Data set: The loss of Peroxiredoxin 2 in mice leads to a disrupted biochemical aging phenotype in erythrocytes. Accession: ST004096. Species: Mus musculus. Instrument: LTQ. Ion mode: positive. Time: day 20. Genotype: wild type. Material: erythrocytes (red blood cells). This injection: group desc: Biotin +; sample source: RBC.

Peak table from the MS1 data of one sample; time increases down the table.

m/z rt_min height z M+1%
241.2 5.38 3.7e4 - -
511.3 5.38 3.4e4 - -
468.3 5.38 2.7e4 - -
718.7 5.38 2.7e4 - -
760.0 5.38 2.5e4 - -
623.6 5.38 2.2e4 - -
680.2 5.38 2.2e4 - -
735.6 5.38 1.9e4 - -
250.2 5.38 1.8e4 - -
343.4 5.38 7.0e4 - -
287.2 5.38 6.8e4 - -
689.0 5.38 4.0e4 - -
709.5 5.38 4.0e4 1 43
537.7 5.38 2.5e4 - -
782.5 5.39 8.5e4 1 62
788.5 5.39 3.4e4 - -
532.2 5.39 2.9e4 - -
848.3 5.39 2.9e4 - -
711.1 5.39 2.7e4 - -
190.1 5.39 2.7e4 - -
692.2 5.39 2.7e4 - -
831.4 5.39 2.5e4 - -
619.6 5.39 2.4e4 - -
158.2 5.39 2.1e4 - -
282.5 5.39 2.1e4 - -
707.4 5.39 2.0e4 - -
129.1 5.39 5.2e4 - -
264.2 5.39 5.0e4 - -
114.2 5.39 4.3e4 - -
231.1 5.39 3.5e4 - -
124.1 5.39 3.4e4 - -
876.3 5.39 3.4e4 - -
859.3 5.39 3.0e4 - -
514.2 5.39 2.8e4 - -
460.3 5.39 2.4e4 - -
178.2 5.39 2.4e4 - -
882.4 5.39 2.1e4 - -
440.1 5.40 7.3e4 - -
300.1 5.40 6.7e4 - -
720.3 5.40 6.0e4 - -
